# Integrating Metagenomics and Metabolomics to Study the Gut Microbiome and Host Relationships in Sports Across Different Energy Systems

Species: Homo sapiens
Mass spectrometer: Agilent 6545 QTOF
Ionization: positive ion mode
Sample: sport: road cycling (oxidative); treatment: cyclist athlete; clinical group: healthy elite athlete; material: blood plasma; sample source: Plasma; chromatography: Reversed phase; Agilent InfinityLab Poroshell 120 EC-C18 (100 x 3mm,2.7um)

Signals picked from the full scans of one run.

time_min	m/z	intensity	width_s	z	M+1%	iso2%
8.64	979.501	1.2e4	9	3	260	-
8.66	979.724	2.7e4	9	3	94	-
8.66	965.495	1.5e4	8	-	-	-
8.68	1086.180	4.2e4	8	-	-	-
8.68	1086.054	3.8e4	8	-	-	-
8.68	1085.929	3.1e4	8	2	101	-
8.68	1085.805	2.1e4	8	2	192	-
8.68	1086.681	1.7e4	9	-	-	-
8.68	965.384	1.1e4	8	3	113	-
8.68	965.829	1.1e4	8	-	-	-
8.68	1085.679	8.6e3	8	-	-	-
8.69	1086.556	2.2e4	10	-	-	-
8.71	288.290	1.4e5	4	1	19	2
8.81	149.023	7.5e4	4	1	8	-
8.81	1087.187	2.4e4	9	1	10	-
8.81	1087.311	2.4e4	9	-	-	-
8.81	1087.061	2.0e4	8	2	93	-
8.81	1087.687	1.3e4	8	-	-	-
8.81	1086.934	1.2e4	9	2	182	-
8.81	121.028	1.1e4	5	1	9	-
8.83	1071.679	7.7e3	7	-	-	-
8.84	1071.179	1.3e4	8	1	8	-
8.84	1071.305	1.1e4	9	-	-	-
8.84	1071.055	8.1e3	10	2	131	-
8.88	414.301	8.5e3	4	1	33	-
8.92	288.291	8.1e5	5	1	20	2
8.92	106.086	1.8e4	5	-	-	-
8.94	289.326	1.2e4	5	-	-	-
8.96	244.264	1.2e4	4	-	-	-
9.07	209.060	9.9e3	5	1	12	-
9.14	368.280	1.5e4	4	1	26	-
9.16	228.269	1.5e4	5	1	19	26
9.17	288.291	8.3e5	5	1	22	2
9.17	289.326	1.5e4	5	-	-	-
9.17	270.280	1.1e4	5	1	26	-
9.19	230.248	4.4e4	4	1	18	-
9.22	209.117	7.4e4	4	1	15	-
9.24	344.280	2.0e4	4	1	31	-
9.24	244.264	1.3e4	5	1	22	-
9.25	286.144	1.5e4	4	1	20	-
9.27	332.317	1.4e4	5	1	21	-
9.29	98.984	5.5e4	5	-	-	-
9.45	286.275	9.9e3	5	-	-	-
9.45	268.264	9.8e3	4	-	-	-
9.80	623.343	2.6e4	4	1	36	-
9.83	370.296	2.2e4	4	1	29	-
9.93	371.327	1.0e4	5	1	23	-
9.95	135.080	5.5e4	5	1	9	-
9.95	453.168	4.7e4	5	1	27	11
9.95	281.139	3.4e4	5	1	17	-
9.95	468.309	2.7e4	5	1	25	-
9.95	107.086	2.3e4	5	1	10	-
9.95	317.325	8.4e3	4	1	11	-
9.96	415.212	3.4e5	5	1	27	4
9.96	119.086	1.7e5	5	1	10	1
9.96	437.194	6.5e4	5	1	28	4
9.96	432.239	1.1e4	4	-	-	-
9.96	416.254	8.7e3	4	-	-	-
10.00	251.128	3.1e4	5	1	16	-
10.00	205.123	1.1e4	4	1	14	-
10.00	177.127	8.5e3	4	-	-	-
10.05	316.322	8.9e4	4	1	22	2
10.06	288.254	1.7e4	4	1	23	-
10.10	264.269	1.7e4	5	1	22	-
10.10	380.257	1.1e4	5	1	25	-
10.15	270.316	5.1e4	5	1	25	-
10.20	299.140	1.0e4	4	1	17	-
10.20	585.270	9.0e3	4	1	32	-
10.21	468.309	2.9e5	5	1	23	3
10.21	490.291	1.6e4	4	1	26	-
10.21	104.107	1.0e4	5	-	-	-
10.21	184.074	9.6e3	5	-	-	-
10.26	316.322	4.5e5	4	1	20	3
10.26	542.325	1.0e4	4	-	-	-
10.39	518.325	4.6e4	5	1	29	6
10.39	494.325	3.0e4	4	1	22	-
10.44	542.325	6.0e4	5	1	29	7
10.46	337.105	1.4e4	5	1	19	-
10.48	316.322	3.8e5	5	1	22	2
10.48	149.060	2.6e4	4	1	11	-
10.48	105.033	1.4e4	4	1	7	-
10.51	512.336	2.5e4	5	1	21	6
10.53	518.325	2.9e4	4	1	28	6
10.53	372.312	1.9e4	4	1	22	-
10.58	256.300	1.0e4	6	-	-	-
10.59	212.238	8.9e3	6	1	18	-
10.61	304.301	1.0e5	6	1	21	2
10.64	494.325	2.4e5	4	1	26	5
10.64	516.307	1.3e4	4	1	33	-
10.64	184.073	9.2e3	5	-	-	-
10.64	299.140	7.7e3	5	1	22	-
10.66	482.325	2.2e4	6	1	24	-
10.82	478.293	1.9e4	5	1	26	6
10.84	337.274	1.8e4	5	1	22	-
10.84	579.293	7.8e3	5	1	32	6
10.87	398.327	1.2e4	8	1	40	-
10.89	502.293	1.6e4	5	1	34	-
10.89	361.275	1.2e4	5	1	30	-
10.89	603.294	1.0e4	5	1	58	21
10.91	520.342	8.6e5	4	1	32	6
10.91	184.074	1.1e5	5	1	6	1
10.91	542.323	6.2e4	4	1	29	-
10.91	521.390	2.6e4	5	-	-	-
10.91	558.297	1.8e4	4	1	30	11
10.91	1039.674	1.4e4	3	1	69	22
10.91	125.000	1.1e4	4	-	-	-
10.91	619.258	8.2e3	5	1	42	-
10.91	562.309	8.0e3	4	1	32	20
10.92	482.325	1.8e5	5	1	25	5
10.92	504.307	1.5e4	5	1	23	-
10.92	104.107	1.5e4	6	1	7	-
10.94	568.340	3.4e4	4	1	32	-
10.95	544.341	2.4e5	4	1	30	5
10.95	566.322	1.5e4	4	1	31	-
10.95	223.133	1.2e4	5	-	-	-
11.00	494.325	8.0e3	6	1	39	-
11.07	478.294	1.6e5	4	1	24	4
11.07	526.294	5.0e4	4	1	32	6
11.07	337.274	2.3e4	4	1	22	-
11.10	502.293	1.2e5	4	1	29	6
11.10	361.274	1.4e4	4	-	-	-
11.10	590.321	1.0e4	4	1	29	-
11.12	568.341	1.8e5	5	1	31	8
11.12	542.323	1.1e5	6	1	27	-
11.12	558.296	3.0e4	6	1	37	20
11.12	502.329	2.4e4	4	1	26	-
11.12	1021.627	1.3e4	4	1	68	-
11.12	791.986	1.2e4	4	2	83	-
11.12	562.309	1.0e4	7	1	32	20
11.14	521.346	1.2e6	4	1	21	3
11.14	1039.676	7.8e5	4	1	57	17
11.14	184.073	8.0e4	5	1	5	-
11.14	104.107	6.9e4	7	1	7	-
11.14	1061.656	4.9e4	4	1	68	-
11.14	1092.586	2.0e4	4	1	63	25
11.14	1050.657	1.5e4	4	2	134	-
11.14	1066.131	1.5e4	4	2	149	-
11.14	619.258	1.3e4	6	1	34	9
11.14	547.299	1.1e4	4	2	49	-
11.14	546.797	9.8e3	4	1	56	44
11.14	1077.628	8.2e3	4	-	-	-
11.15	1063.674	3.0e5	4	1	54	18
11.15	1087.671	7.6e4	5	1	59	23
11.15	1085.655	2.3e4	4	1	72	-
11.15	1078.631	1.4e4	5	1	51	-
11.15	1063.158	1.1e4	4	1	92	-
11.17	544.342	1.1e6	5	1	35	7
11.17	566.322	5.2e4	4	1	28	-
11.17	582.296	1.6e4	4	1	34	10
11.27	424.343	9.3e4	5	1	27	4
11.27	448.343	1.1e4	4	1	37	-
11.30	478.293	7.9e3	4	1	28	-
11.30	313.274	7.7e3	9	1	20	-
11.32	454.293	8.3e3	4	-	-	-
11.33	298.348	1.8e5	5	1	20	2
11.33	508.341	2.5e4	6	1	26	5
11.37	520.341	1.1e5	5	1	28	5
11.37	542.322	8.1e3	4	1	31	-
11.38	496.344	1.5e6	5	1	47	8
11.38	184.074	3.6e5	5	1	6	1
11.38	991.675	2.1e5	4	1	50	15
11.38	518.323	1.1e5	5	1	27	-
11.38	1013.656	3.9e4	4	-	-	-
11.38	534.296	3.1e4	5	1	28	14
11.38	125.000	2.6e4	5	-	-	-
11.38	104.107	2.0e4	5	1	6	-
11.38	98.984	1.4e4	5	-	-	-
11.38	478.330	1.4e4	5	1	35	8
11.38	595.258	1.4e4	5	1	53	16
11.38	1044.586	1.3e4	4	1	56	-
11.38	755.988	1.1e4	4	-	-	-
11.38	1016.673	1.0e4	4	-	-	-
11.38	1080.563	9.2e3	5	1	63	58
11.38	538.309	8.1e3	6	1	39	29
11.40	1015.634	1.7e4	5	1	67	28
11.45	546.356	5.9e4	4	1	30	5
11.48	570.356	3.0e4	4	1	33	-
11.48	431.316	1.5e4	5	1	32	-
11.53	332.332	1.1e4	7	1	22	-
11.58	454.294	6.2e4	5	1	23	-
11.58	118.086	1.1e4	30	-	-	-
11.60	235.170	1.6e4	4	-	-	-
11.60	504.309	1.2e4	5	1	31	-
11.63	249.185	8.1e3	4	-	-	-
11.65	1014.660	4.1e4	6	-	-	-
11.65	1045.590	1.3e4	7	1	35	31
11.65	756.488	1.0e4	6	2	52	-
11.66	991.680	1.5e6	5	1	82	28
11.66	497.347	1.5e6	7	1	31	4
11.66	496.458	4.0e5	5	-	-	-
11.66	184.073	1.5e5	5	1	6	-
11.66	104.107	1.0e5	7	1	5	-
11.66	478.330	3.9e4	7	1	28	5
11.66	1018.130	2.8e4	5	2	175	-
11.66	522.797	1.4e4	5	2	103	-
11.66	125.000	1.4e4	5	-	-	-
11.66	524.300	1.3e4	6	2	62	-
11.66	313.274	1.2e4	10	-	-	-
11.66	1029.630	1.2e4	5	1	51	32
11.66	258.110	1.2e4	5	1	12	-
